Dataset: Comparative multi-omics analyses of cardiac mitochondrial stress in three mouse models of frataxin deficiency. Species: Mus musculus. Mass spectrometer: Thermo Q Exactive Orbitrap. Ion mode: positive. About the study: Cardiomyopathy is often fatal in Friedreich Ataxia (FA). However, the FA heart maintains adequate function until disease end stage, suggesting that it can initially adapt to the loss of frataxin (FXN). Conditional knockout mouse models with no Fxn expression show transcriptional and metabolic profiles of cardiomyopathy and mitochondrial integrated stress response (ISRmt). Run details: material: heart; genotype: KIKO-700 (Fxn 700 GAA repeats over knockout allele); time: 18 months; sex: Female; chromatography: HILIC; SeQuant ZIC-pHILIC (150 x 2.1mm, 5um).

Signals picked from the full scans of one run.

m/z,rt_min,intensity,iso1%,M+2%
226.048,9.27,6.7e4,-,-
318.072,9.27,4.8e4,-,-
172.119,9.27,4.7e4,-,-
112.087,9.27,4.3e4,-,-
340.054,9.27,4.0e4,-,-
112.076,9.27,3.9e4,-,-
297.991,9.27,3.8e4,-,-
182.093,9.27,3.6e4,-,-
141.102,9.27,3.4e4,-,-
103.131,9.27,3.0e4,-,-
400.075,9.27,2.9e4,-,-
197.090,9.29,1.2e5,-,-
116.107,9.29,5.3e4,-,-
158.013,9.29,3.8e4,-,-
240.066,9.29,3.7e4,-,-
164.136,9.29,3.6e4,-,-
198.168,9.29,3.1e4,-,-
147.113,9.29,3.1e4,-,-
164.092,9.29,3.0e4,-,-
150.092,9.29,2.9e4,-,-
277.089,9.31,4.4e4,-,-
172.170,9.31,3.9e4,-,-
219.072,9.31,3.9e4,-,-
297.007,9.31,3.5e4,-,-
162.088,9.31,3.4e4,-,-
203.015,9.33,1.2e5,-,-
298.046,9.33,8.7e4,-,-
103.087,9.33,6.4e4,-,-
386.240,9.33,3.2e4,-,-
203.126,9.33,2.9e4,-,-
255.155,9.36,1.4e5,-,-
192.087,9.36,6.9e4,-,-
195.123,9.36,6.1e4,-,-
239.019,9.36,5.8e4,-,-
146.060,9.36,3.5e4,-,-
361.005,9.36,3.0e4,-,-
194.103,9.38,3.7e5,8,-
282.069,9.38,5.9e4,-,-
164.144,9.38,5.3e4,-,-
281.030,9.38,5.2e4,-,-
223.009,9.38,3.5e4,-,-
307.100,9.38,2.8e4,-,-
174.113,9.40,1.4e5,-,-
205.069,9.40,9.3e4,-,-
279.001,9.40,5.5e4,-,-
277.137,9.40,5.3e4,-,-
180.978,9.40,5.0e4,-,-
134.118,9.40,3.7e4,-,-
364.017,9.40,3.4e4,-,-
186.996,9.40,2.9e4,-,-
124.087,9.42,3.4e5,-,-
109.076,9.42,2.6e5,-,-
284.134,9.42,1.8e5,14,-
422.159,9.42,4.7e4,-,-
127.100,9.42,4.6e4,-,-
201.027,9.42,3.2e4,-,-
393.298,9.42,3.1e4,-,-
306.116,9.42,2.8e4,-,-
258.110,9.44,2.2e5,9,-
127.050,9.44,1.2e5,-,-
170.048,9.44,4.5e4,-,-
133.105,9.44,3.9e4,-,-
150.113,9.44,3.4e4,-,-
80.948,9.44,3.1e4,-,-
265.077,9.44,2.9e4,-,-
385.129,9.46,2.3e5,15,-
207.081,9.46,4.6e4,-,-
168.123,9.46,4.5e4,-,-
280.092,9.46,3.5e4,-,-
407.111,9.46,3.3e4,-,-
379.994,9.46,3.2e4,-,-
88.076,9.49,1.4e5,-,-
247.004,9.49,1.3e5,-,-
117.066,9.49,8.0e4,-,-
203.139,9.49,7.0e4,-,-
165.114,9.49,6.4e4,-,-
179.995,9.49,4.3e4,-,-
281.054,9.49,4.3e4,-,-
193.144,9.49,3.2e4,-,-
111.092,9.49,2.9e4,-,-
225.030,9.53,6.9e4,-,-
128.082,9.53,3.6e4,-,-
142.086,9.53,3.3e4,-,-
183.044,9.55,2.9e5,-,-
128.954,9.55,1.8e5,-,-
262.982,9.55,1.5e5,-,-
206.028,9.55,1.3e5,-,-
206.103,9.55,9.1e4,-,-
162.076,9.55,7.1e4,-,-
288.192,9.55,6.2e4,-,-
117.102,9.55,4.9e4,-,-
177.087,9.55,3.5e4,-,-
276.144,9.57,3.1e5,12,-
126.022,9.57,6.5e4,-,-
174.088,9.57,4.2e4,-,-
140.070,9.57,2.8e4,-,-
198.974,9.57,2.8e4,-,-
227.007,9.60,5.5e4,-,-
114.071,9.60,3.0e4,-,-
210.017,9.62,5.2e4,-,-
149.027,9.62,3.8e4,-,-
199.108,9.62,3.1e4,-,-
171.113,9.64,3.8e5,8,-
197.059,9.64,3.4e5,-,-
247.140,9.64,1.0e5,-,-
219.041,9.64,8.6e4,-,-
188.035,9.64,8.3e4,-,-
131.118,9.64,8.2e4,-,-
290.160,9.64,5.6e4,-,-
276.063,9.64,5.0e4,-,-
241.023,9.64,4.9e4,-,-
155.129,9.64,4.5e4,-,-
138.022,9.64,3.8e4,-,-
260.172,9.64,3.2e4,-,-
237.054,9.64,3.0e4,-,-
263.074,9.64,2.8e4,-,-
167.093,9.64,2.7e4,-,-
254.081,9.66,2.1e5,9,-
168.077,9.66,1.6e5,-,-
148.097,9.66,1.2e5,-,-
144.982,9.66,7.5e4,-,-
824.113,9.66,4.9e4,-,-
251.186,9.66,4.3e4,-,-
250.051,9.66,4.1e4,-,-
808.147,9.68,1.4e5,27,-
329.007,9.68,5.6e4,-,-
348.071,9.68,3.9e4,-,-
416.374,9.68,3.7e4,-,-
239.139,9.68,3.4e4,-,-
220.071,9.68,3.4e4,-,-
207.124,9.68,2.9e4,-,-
270.148,9.68,2.7e4,-,-
210.097,9.70,1.9e5,-,-
830.129,9.70,4.8e4,-,-
186.034,9.70,4.2e4,-,-
279.039,9.70,3.8e4,-,-
369.225,9.70,3.5e4,-,-
298.174,9.70,3.2e4,-,-
276.192,9.73,3.6e5,-,-
372.084,9.73,1.1e5,-,-
320.065,9.73,5.4e4,-,-
263.061,9.73,5.2e4,-,-
89.071,9.73,4.7e4,-,-
161.071,9.73,4.7e4,-,-
140.034,9.73,4.4e4,-,-
362.084,9.73,4.2e4,-,-
171.077,9.73,3.7e4,-,-
205.119,9.73,3.5e4,-,-
220.118,9.73,3.3e4,-,-
153.139,9.73,3.2e4,-,-
102.034,9.73,3.1e4,-,-
83.063,9.73,3.0e4,-,-
394.066,9.73,2.8e4,-,-
94.053,9.73,2.8e4,-,-
176.041,9.75,3.3e5,-,-
356.078,9.75,1.2e5,-,-
340.101,9.75,9.6e4,-,-
293.053,9.75,8.1e4,-,-
127.087,9.75,7.1e4,-,-
241.228,9.75,6.1e4,-,-
178.123,9.75,3.7e4,-,-
218.139,9.75,3.6e4,-,-
150.078,9.75,3.4e4,-,-
218.154,9.75,3.2e4,-,-
296.066,9.77,1.1e5,-,-
277.076,9.77,7.9e4,-,-
537.195,9.77,6.9e4,-,-
329.158,9.77,6.2e4,-,-
227.061,9.77,5.3e4,-,-
148.039,9.77,4.6e4,-,-
542.232,9.79,2.8e5,-,-
411.162,9.79,2.6e5,-,-
416.185,9.79,1.7e5,-,-
515.214,9.79,1.3e5,-,-
361.115,9.79,1.2e5,-,-
228.232,9.79,1.1e5,-,-
221.019,9.79,7.6e4,-,-
345.137,9.79,7.2e4,-,-
195.086,9.79,5.9e4,-,-
678.337,9.81,3.2e5,-,-
241.130,9.81,2.7e5,-,-
547.268,9.81,2.6e5,-,-
432.163,9.81,1.6e5,-,-
652.321,9.81,1.5e5,-,-
782.387,9.81,9.0e4,-,-
257.091,9.81,3.9e4,-,-
809.407,9.83,3.3e5,42,-
271.071,9.85,3.8e5,-,-
87.079,9.85,2.9e5,-,-
170.033,9.85,2.1e5,-,-
177.075,9.85,1.8e5,-,-
929.984,9.85,1.3e5,-,-
132.059,9.87,3.7e5,-,-
259.107,9.87,1.3e5,-,-
113.071,9.87,1.2e5,-,-
258.096,9.89,2.2e5,-,-
184.073,9.89,2.0e5,-,-
130.050,9.89,1.2e5,-,-
214.067,9.91,1.4e5,-,-
732.878,9.91,1.2e5,-,-
87.055,9.91,7.5e4,-,-
981.509,9.91,7.1e4,-,-
72.055,9.93,3.8e5,-,-
852.961,9.93,3.6e5,97,-
563.233,9.93,2.3e5,-,-
578.417,9.93,1.8e5,-,-
237.083,9.93,1.3e5,-,-
128.143,9.93,1.3e5,-,-
391.185,9.93,5.3e4,-,-
255.094,9.95,3.3e5,-,-
230.045,9.95,2.1e5,-,-
72.927,9.95,4.8e4,-,-
722.391,9.95,4.5e4,-,-
667.342,9.95,4.0e4,-,-
132.446,9.97,3.1e5,-,-
918.994,9.99,2.4e5,-,-
863.948,9.99,1.8e5,-,-
230.079,9.99,5.4e4,-,-
114.061,10.01,2.6e5,-,-
168.077,10.01,1.5e5,-,-
798.414,10.01,1.4e5,108,-
72.055,10.03,3.9e5,-,-
984.029,10.03,2.7e5,132,-
102.066,10.03,2.6e5,-,-
787.926,10.03,2.1e5,-,-
245.136,10.03,2.1e5,-,-
810.407,10.03,7.5e4,-,-
94.053,10.03,5.6e4,-,-
733.380,10.05,1.1e5,-,-
376.176,10.07,2.8e5,-,-
389.346,10.07,1.8e5,-,-
721.890,10.07,1.1e5,-,-
230.090,10.07,7.0e4,-,-
112.051,10.09,3.4e5,-,-
87.079,10.09,2.6e5,-,-
184.090,10.09,2.2e5,-,-
864.449,10.09,1.5e5,-,-
929.484,10.09,1.2e5,-,-
276.144,10.09,6.0e4,-,-
74.060,10.11,3.8e5,-,-
754.374,10.11,2.5e5,-,-
127.032,10.11,1.5e5,-,-
201.117,10.11,1.2e5,-,-
125.107,10.11,1.2e5,-,-
199.181,10.11,1.1e5,-,-
492.235,10.11,3.5e4,-,-
249.156,10.13,4.0e5,-,-
128.046,10.13,1.9e5,-,-
195.032,10.13,1.6e5,-,-
166.052,10.13,1.2e5,-,-
417.201,10.13,1.1e5,-,-
679.339,10.13,1.0e5,-,-
231.094,10.13,8.4e4,-,-
190.130,10.15,3.7e5,-,-
262.114,10.15,2.6e5,-,-
114.072,10.15,1.9e5,-,-
262.147,10.15,1.4e5,-,-
623.304,10.15,9.6e4,-,-
645.286,10.15,7.9e4,-,-
300.098,10.15,7.2e4,-,-
85.028,10.15,4.6e4,-,-
383.147,10.17,2.0e5,-,-
176.041,10.17,1.7e5,-,-
514.218,10.17,1.0e5,-,-
238.067,10.17,8.9e4,-,-
307.110,10.17,8.1e4,-,-
287.146,10.19,2.4e5,-,-
213.072,10.19,1.6e5,-,-
91.052,10.19,1.2e5,-,-
272.017,10.19,9.2e4,-,-
325.154,10.19,8.8e4,-,-
244.061,10.19,8.3e4,-,-
229.050,10.19,8.0e4,-,-
456.162,10.19,7.8e4,-,-
116.107,10.19,5.6e4,-,-
400.109,10.21,2.1e5,-,-
200.041,10.21,1.6e5,-,-
180.045,10.21,1.5e5,-,-
151.097,10.21,1.1e5,-,-
422.091,10.21,9.4e4,-,-
183.062,10.21,8.5e4,-,-
258.076,10.21,7.9e4,-,-
164.071,10.21,7.6e4,-,-
203.114,10.21,6.9e4,-,-
117.066,10.21,6.4e4,-,-
89.071,10.21,6.4e4,-,-
100.039,10.21,2.9e4,-,-
104.992,10.21,2.8e4,-,-
114.071,10.23,3.9e5,-,-
291.022,10.23,3.6e5,-,-
140.011,10.23,3.2e5,-,-
173.021,10.23,2.0e5,-,-
234.077,10.23,1.5e5,-,-
180.087,10.23,1.0e5,-,-
336.105,10.23,9.9e4,-,-
86.071,10.23,7.4e4,-,-
90.059,10.23,7.2e4,-,-
199.039,10.23,6.4e4,-,-
185.022,10.23,6.4e4,-,-
228.054,10.23,6.3e4,-,-
166.055,10.23,6.2e4,-,-
155.093,10.23,6.2e4,-,-
136.112,10.23,5.8e4,-,-
150.058,10.23,4.8e4,-,-
222.005,10.23,2.8e4,-,-
110.071,10.25,4.1e5,10,-
204.123,10.25,3.0e5,-,-
82.053,10.25,2.8e5,-,-
146.165,10.25,2.7e5,-,-
229.155,10.25,2.3e5,-,-
356.078,10.25,2.1e5,-,-
160.133,10.25,2.1e5,-,-
227.125,10.25,1.9e5,-,-
139.018,10.25,1.6e5,-,-
153.033,10.25,1.2e5,-,-
230.027,10.25,1.1e5,-,-
203.223,10.25,1.1e5,-,-
337.100,10.25,1.1e5,-,-
113.071,10.25,1.0e5,-,-
208.075,10.25,9.8e4,-,-
230.140,10.25,9.7e4,-,-
144.102,10.25,9.5e4,-,-
163.116,10.25,9.5e4,-,-
98.984,10.25,9.4e4,-,-
177.124,10.25,7.8e4,-,-
354.285,10.25,6.6e4,-,-
164.092,10.25,5.6e4,-,-
84.081,10.25,5.4e4,-,-
251.185,10.25,5.3e4,-,-
124.024,10.25,5.1e4,-,-
147.077,10.27,2.7e5,-,-
169.986,10.27,2.2e5,-,-
157.074,10.27,2.0e5,-,-
215.223,10.27,1.7e5,-,-
246.181,10.27,1.6e5,-,-
162.076,10.27,1.0e5,-,-
158.165,10.27,8.7e4,-,-
164.067,10.27,8.5e4,-,-
185.056,10.27,8.4e4,-,-
207.078,10.27,8.2e4,-,-
248.170,10.27,7.5e4,-,-
165.114,10.27,6.8e4,-,-
115.095,10.27,6.8e4,-,-
114.075,10.27,6.4e4,-,-
72.081,10.27,5.7e4,-,-
109.076,10.27,5.7e4,-,-
190.050,10.27,5.4e4,-,-
513.126,10.27,5.4e4,-,-
610.184,10.27,5.3e4,-,-
88.087,10.27,5.0e4,-,-
177.066,10.27,4.6e4,-,-
282.118,10.27,4.5e4,-,-
74.071,10.27,4.0e4,-,-
130.050,10.29,3.3e5,-,-
322.107,10.29,9.0e4,-,-
304.176,10.29,5.6e4,-,-
358.197,10.29,5.0e4,-,-
235.042,10.32,3.9e5,-,-
485.071,10.32,3.5e5,-,-
465.099,10.32,2.9e5,-,-
610.086,10.32,2.2e5,-,-
108.011,10.32,2.1e5,-,-
735.101,10.32,1.5e5,-,-
249.110,10.32,1.0e5,-,-
273.018,10.32,1.0e5,-,-
195.123,10.32,8.7e4,-,-
507.122,10.32,8.5e4,-,-
590.114,10.32,8.3e4,-,-
372.072,10.32,7.5e4,-,-
525.044,10.32,7.2e4,-,-
536.166,10.32,7.0e4,-,-
186.185,10.32,6.5e4,-,-
160.108,10.32,6.4e4,-,-
487.067,10.32,5.9e4,-,-
131.118,10.32,5.8e4,-,-
198.124,10.32,5.5e4,-,-
154.050,10.32,5.3e4,-,-
360.056,10.32,5.2e4,-,-
168.123,10.32,5.0e4,-,-
166.098,10.32,4.5e4,-,-
152.057,10.32,4.1e4,-,-
112.087,10.32,4.1e4,-,-
245.080,10.32,4.0e4,-,-
164.144,10.32,3.8e4,-,-
395.025,10.34,1.3e5,-,-
158.081,10.34,1.2e5,-,-
648.064,10.34,1.2e5,-,-
230.186,10.34,1.1e5,-,-
92.016,10.34,1.0e5,-,-
150.055,10.34,1.0e5,-,-
189.123,10.34,9.6e4,-,-
252.144,10.34,7.1e4,-,-
144.982,10.34,5.6e4,-,-
524.051,10.34,5.4e4,-,-
117.102,10.34,4.9e4,-,-
207.124,10.34,4.8e4,-,-
192.087,10.34,4.8e4,-,-
163.050,10.34,4.1e4,-,-
180.159,10.36,1.0e5,-,-
120.056,10.36,7.9e4,-,-
